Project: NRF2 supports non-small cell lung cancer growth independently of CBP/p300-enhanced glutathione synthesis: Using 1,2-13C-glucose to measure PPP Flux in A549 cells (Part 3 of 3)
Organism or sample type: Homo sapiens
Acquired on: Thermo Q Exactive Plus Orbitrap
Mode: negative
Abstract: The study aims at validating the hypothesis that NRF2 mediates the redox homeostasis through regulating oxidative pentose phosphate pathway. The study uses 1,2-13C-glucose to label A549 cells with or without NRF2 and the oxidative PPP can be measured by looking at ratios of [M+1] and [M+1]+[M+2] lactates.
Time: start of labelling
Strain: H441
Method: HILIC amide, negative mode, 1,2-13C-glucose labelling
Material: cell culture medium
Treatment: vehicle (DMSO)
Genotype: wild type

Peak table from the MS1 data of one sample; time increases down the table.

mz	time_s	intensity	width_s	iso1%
116.969	254	2.1e5	3	-
364.070	254	1.6e5	2	-
114.935	254	9.2e5	8	-
328.072	254	1.2e5	5	-
410.083	255	1.4e6	2	50
209.009	255	4.6e5	2	-
228.370	255	4.3e5	3	45
125.899	255	3.0e5	2	-
249.100	255	1.4e5	4	-
321.065	255	1.3e5	3	-
142.025	255	1.1e5	4	-
413.024	255	1.0e5	2	-
282.385	255	7.6e5	2	35
421.074	255	4.7e5	2	43
354.050	255	3.6e5	2	49
164.020	255	2.3e5	3	-
378.058	255	1.9e5	1	-
254.949	255	1.6e5	2	-
432.065	255	9.7e4	1	-
383.053	255	8.0e5	2	30
435.072	255	5.6e5	2	54
289.712	255	5.4e5	1	48
410.050	255	4.1e5	2	23
350.028	255	2.6e5	2	-
204.521	255	1.8e5	1	-
97.958	255	1.4e5	2	-
98.955	256	4.2e5	2	-
394.044	256	2.1e5	1	-
276.931	256	1.8e5	2	-
118.941	256	1.6e5	2	-
101.980	256	1.4e5	1	-
195.050	256	1.5e6	2	-
184.937	256	2.3e5	2	-
216.023	256	2.1e5	1	-
200.945	256	9.9e5	2	-
178.962	256	9.3e5	2	-
83.024	256	7.4e5	3	-
282.948	256	6.5e5	2	-
364.951	256	2.6e5	2	-
125.899	256	1.8e5	2	-
157.970	256	1.4e5	1	-
119.946	256	1.1e5	2	-
197.154	256	9.9e4	1	-
446.955	256	1.5e5	2	-
112.984	257	7.0e5	6	-
147.946	257	5.2e5	5	-
149.944	257	2.5e5	3	-
284.990	257	2.2e5	5	-
103.955	257	1.5e5	4	-
448.997	257	1.2e5	4	-
190.883	257	9.5e4	2	-
130.930	257	2.3e5	3	-
127.995	257	2.1e5	3	-
267.091	257	1.1e6	3	12
249.025	257	6.1e5	3	-
120.016	257	5.3e5	3	-
154.993	257	5.3e5	4	-
323.044	257	2.0e5	2	-
222.034	257	1.9e5	2	-
266.078	257	1.4e5	3	-
142.241	257	1.3e5	3	-
248.846	257	1.2e5	4	-
463.013	258	1.2e6	3	16
181.009	258	1.1e6	4	-
345.016	258	3.4e5	3	-
225.994	258	2.3e5	2	-
61.226	258	2.2e5	2	-
295.085	258	2.0e5	3	-
346.260	258	1.8e5	4	-
619.020	258	6.7e5	2	-
715.039	258	5.4e5	1	-
358.995	258	4.6e5	2	-
545.015	258	4.5e5	3	-
701.023	258	3.4e5	1	-
197.093	258	3.1e5	2	-
142.995	258	2.3e5	3	-
242.103	258	2.1e5	2	-
307.998	258	2.1e5	1	-
155.031	258	1.9e5	4	-
289.049	258	1.6e5	3	-
656.997	258	1.4e5	2	-
139.805	258	1.1e5	5	-
537.017	258	1.5e6	2	16
440.998	258	4.6e5	1	-
276.992	258	4.3e5	2	-
294.982	258	4.2e5	3	-
217.011	258	4.2e5	6	-
194.988	258	3.3e5	1	-
427.019	258	2.9e5	2	-
351.112	258	2.9e5	2	-
82.002	258	2.9e5	3	-
523.001	258	2.7e5	1	-
222.030	258	2.5e5	2	-
574.994	258	2.3e5	2	-
390.001	258	2.3e5	1	-
509.022	258	2.2e5	3	-
87.044	258	1.6e5	4	-
410.988	258	1.5e5	2	-
366.994	258	1.5e5	4	-
76.256	258	1.4e5	2	-
288.008	258	1.2e5	2	-
193.053	258	9.5e4	2	-
215.014	258	1.3e6	3	-
265.075	258	1.2e6	3	-
181.034	258	2.9e5	3	-
197.048	258	2.6e5	3	-
422.149	258	2.3e5	2	-
335.129	258	2.0e5	2	-
109.985	258	1.9e5	4	-
268.130	258	1.7e5	3	-
193.921	258	1.7e5	3	-
297.101	258	1.5e5	2	-
404.159	258	1.3e5	3	-
336.964	258	1.2e5	4	-
114.935	259	7.6e5	1	-
327.057	259	5.7e5	3	-
165.022	259	3.4e5	4	-
180.037	259	3.4e5	3	-
263.013	259	3.1e5	3	-
254.961	259	3.0e5	5	-
137.026	259	2.3e5	3	-
191.921	259	2.1e5	4	-
283.029	259	1.8e5	5	-
117.000	259	1.5e5	4	-
95.980	259	1.5e5	4	-
129.975	259	6.2e5	2	-
300.010	259	3.1e5	4	-
122.021	259	2.4e5	4	-
320.997	259	1.7e5	4	-
249.099	259	1.5e5	4	-
134.046	259	1.4e6	11	-
141.011	259	1.4e6	1	-
284.268	259	1.5e5	6	-
269.249	259	1.3e5	1	-
170.990	259	1.1e5	3	-
140.961	259	1.4e6	2	-
125.899	259	1.6e5	1	-
112.039	259	1.3e5	8	-
96.008	259	1.1e5	5	-
105.018	259	1.1e5	18	-
157.970	260	1.7e5	1	-
135.019	260	1.5e5	2	-
116.933	260	5.1e5	7	-
143.070	260	3.2e5	66	-
356.978	260	1.3e5	1	-
119.946	260	1.1e5	3	-
273.871	260	1.0e5	1	-
148.906	260	1.0e5	5	-
135.944	260	1.1e6	1	-
237.952	260	5.1e5	20	-
289.712	260	3.5e5	2	47
101.980	260	2.5e5	1	-
407.134	260	1.2e5	1	-
130.930	260	1.0e5	3	-
421.075	261	1.1e6	2	28
96.975	261	4.5e5	6	-
354.050	261	2.4e5	4	65
280.381	261	1.8e5	2	-
383.881	261	1.6e5	22	-
432.065	261	1.5e5	2	-
163.519	261	1.3e5	2	-
372.062	261	5.7e5	4	59
282.385	261	4.4e5	2	69
435.072	261	3.5e5	2	58
141.072	261	3.3e5	2	-
99.924	261	2.4e5	1	-
383.053	261	2.2e5	3	-
375.061	261	2.1e5	2	-
273.388	261	1.5e5	3	-
371.066	261	1.4e5	2	-
169.992	261	9.9e4	4	-
117.018	261	3.2e5	6	-
169.877	261	3.0e5	8	-
418.081	261	2.6e5	3	-
116.923	261	1.8e5	1	-
223.038	261	1.5e5	4	-
248.846	261	1.4e5	5	-
367.040	261	1.4e5	2	-
311.296	261	1.0e5	3	-
424.081	261	1.3e6	3	50
343.059	261	1.1e6	6	-
364.070	261	1.1e6	3	40
115.920	261	4.9e5	41	-
125.899	261	2.3e5	4	-
209.040	261	1.6e5	4	-
362.071	261	1.4e5	1	-
132.922	262	1.3e6	11	-
238.870	262	2.3e5	8	-
381.882	262	2.1e5	6	-
248.960	262	1.7e5	11	-
273.053	262	1.7e5	2	-
116.967	262	1.6e5	2	-
236.870	262	1.2e5	5	-
556.600	262	9.8e4	3	55
343.561	262	5.6e5	4	23
329.050	262	4.1e5	5	-
237.871	262	1.9e5	8	-
420.092	262	1.3e5	4	-
159.893	262	1.1e5	13	-
88.987	262	5.0e5	16	-
370.731	262	3.6e5	4	-
343.046	262	1.8e5	8	-
321.065	262	1.1e5	6	-
351.057	262	1.0e5	4	-
240.871	263	3.3e5	13	-
234.872	263	1.9e5	6	-
160.892	263	1.4e5	6	-
381.406	263	1.4e5	3	-
156.894	263	1.3e5	5	-
284.057	263	1.3e5	4	-
447.084	263	1.2e5	5	-
356.049	263	5.9e5	11	-
162.893	263	1.9e5	9	-
72.992	263	1.7e5	21	-
242.873	263	1.4e5	8	-
218.963	263	9.6e4	8	-
419.089	263	4.2e5	19	-
239.871	263	1.3e5	12	-
99.925	263	3.1e5	3	-
100.932	263	1.8e5	21	-
142.943	263	1.3e5	4	-
283.538	263	1.3e5	2	-
237.030	263	1.2e5	7	-
178.983	263	1.2e5	4	-
379.055	264	1.7e5	7	-
378.058	264	1.7e5	5	-
130.991	264	1.3e5	13	-
172.008	265	3.0e5	8	-
116.968	265	2.4e5	4	-
249.100	265	1.5e5	4	-
115.075	265	1.6e5	8	-
143.020	265	1.3e5	1	-
135.970	265	3.7e5	42	-
206.500	265	2.9e5	4	-
398.124	265	2.5e5	11	-
345.025	265	2.2e5	5	-
278.544	265	1.4e5	2	-
175.503	265	1.3e5	5	-
155.007	265	1.0e5	5	-
352.016	265	2.8e5	4	-
171.874	265	1.9e5	4	-
241.217	265	1.5e5	7	-
401.078	265	1.1e5	6	-
356.730	265	1.1e5	3	-
356.395	265	9.8e4	6	-
213.974	266	3.9e5	4	-
153.007	266	3.1e5	3	-
125.899	266	2.7e5	4	-
557.091	266	2.7e5	2	76
158.993	266	1.2e5	4	-
132.867	266	1.0e5	3	-
285.041	266	1.3e6	5	16
241.051	266	8.7e5	4	16
175.002	266	7.5e5	5	-
205.013	266	7.1e5	3	27
121.028	266	5.8e5	7	-
212.995	266	4.6e5	2	-
417.073	266	1.8e5	7	-
184.052	266	1.7e5	4	-
82.258	266	1.2e5	4	-
167.015	266	1.2e5	6	-
456.996	266	1.1e5	8	-
328.071	266	9.9e4	13	-
197.060	266	2.3e5	4	-
407.008	266	1.1e5	4	-
150.013	266	9.9e4	4	-
248.846	266	1.3e5	3	-
351.012	267	1.4e6	4	-
116.933	267	6.0e5	5	-
99.925	267	4.0e5	7	-
332.038	267	1.6e5	6	-
385.713	267	1.5e5	5	-
240.043	267	1.3e5	5	-
167.877	267	3.7e5	44	-
143.020	267	1.9e5	3	-
139.937	267	1.3e5	6	-
386.544	267	1.3e5	7	-
214.475	267	1.2e5	6	-
129.026	267	1.1e5	2	-
218.942	267	1.1e5	15	-
178.842	267	1.0e5	4	-
125.899	267	2.7e5	4	-
278.293	267	1.8e5	5	-
133.923	267	1.7e5	23	-
131.070	267	1.1e5	14	-
218.999	267	1.0e5	17	-
109.040	267	9.8e4	8	-
378.386	267	4.0e5	9	101
164.079	267	2.7e5	3	21
141.070	267	1.4e5	3	-
120.063	267	1.4e5	3	-
142.071	267	1.3e5	3	-
128.034	267	1.1e5	17	-
192.990	267	1.1e5	4	-
121.024	268	2.2e5	3	-
278.042	268	2.0e5	8	-
354.051	268	9.9e4	3	-
226.874	268	9.7e4	9	-
217.106	268	9.5e4	12	-
371.058	268	1.3e6	12	73
169.877	268	3.1e5	3	-
164.004	268	2.4e5	6	-
283.538	268	1.8e5	8	-
249.100	268	1.4e5	8	-
377.055	268	1.3e5	3	-
194.896	268	1.2e5	8	-
383.540	268	1.2e5	3	-
173.045	268	1.2e5	4	-
155.063	268	1.0e5	9	-
355.557	268	1.7e5	4	66
328.836	268	1.0e5	2	-
209.040	269	9.8e4	3	-
462.536	269	1.3e5	2	-
183.138	269	1.2e5	3	-
342.567	269	3.8e5	6	50
320.573	269	2.2e5	5	38
370.061	269	2.1e5	4	58
276.582	269	1.5e5	3	-
356.730	269	1.3e5	2	-
368.067	269	1.1e5	6	-
321.065	269	1.1e5	4	-
363.555	269	9.6e4	3	-
327.087	269	9.6e4	17	-
256.236	270	2.1e5	4	-
298.578	270	1.2e5	6	-
153.007	270	1.0e5	2	-
94.979	270	1.3e6	28	-
314.930	270	6.1e5	68	-
116.923	270	2.3e5	2	-
584.096	270	1.8e5	6	-
310.036	270	1.4e5	16	-
248.845	270	1.3e5	9	-
357.052	270	1.3e5	7	-
413.547	270	1.2e5	2	-
194.896	270	1.2e5	2	-
178.910	270	1.0e5	7	-
376.055	270	6.2e5	6	-
337.906	270	4.6e5	92	-
573.607	270	3.9e5	7	-
369.726	270	3.5e5	5	-
95.979	270	2.6e5	1	-
219.007	270	2.1e5	4	-
252.948	270	1.8e5	10	-
194.914	270	1.6e5	9	-
305.044	270	1.4e5	4	-
135.050	270	1.2e5	10	-
156.894	270	1.1e5	4	-
218.963	270	1.1e5	4	-
362.399	270	1.1e6	9	70
381.734	270	6.0e5	8	-
265.043	270	5.7e5	5	-
730.133	270	3.2e5	6	49
174.933	270	2.4e5	47	-
389.396	270	2.0e5	4	-
271.547	270	1.9e5	10	-
278.293	270	1.5e5	4	-
545.105	270	1.4e5	4	-
155.007	270	1.2e5	11	-
203.023	270	1.2e5	10	-
178.983	270	1.2e5	12	-
369.097	270	1.0e5	11	-
199.097	270	9.6e4	3	-
242.706	271	8.0e5	6	40
384.068	271	1.8e5	2	-
212.995	271	1.2e5	1	-
141.021	271	1.1e5	1	-
568.083	271	1.1e5	2	-
237.030	271	1.0e5	3	-
95.951	271	6.4e5	57	-
367.567	271	1.9e5	3	-
125.042	271	7.0e5	29	-
169.877	271	2.9e5	2	-
363.068	271	2.6e5	10	37
382.403	271	2.1e5	6	-
504.760	271	2.1e5	2	-
389.062	271	2.0e5	6	-
417.416	271	9.9e4	5	-
361.020	271	1.6e5	3	-
101.060	271	1.1e5	18	-
99.925	272	4.7e5	10	-
159.938	272	2.9e5	20	-
178.972	272	2.2e5	11	-
180.006	272	1.9e5	3	-
243.374	272	1.7e5	5	-
584.598	272	1.5e5	9	-
573.105	272	5.2e5	8	33
414.743	272	2.3e5	3	-
116.888	272	2.1e5	2	-
277.043	272	1.9e5	2	-
248.987	272	1.5e5	5	-
131.034	272	1.4e5	17	-
200.023	272	1.2e5	11	-
576.105	272	1.0e5	3	-
625.625	272	9.9e4	9	-
132.922	272	1.1e6	3	-
376.741	272	4.1e5	4	45
544.102	272	3.6e5	7	-
329.050	272	2.3e5	4	-
565.113	272	2.1e5	5	-
248.960	272	1.3e5	5	-
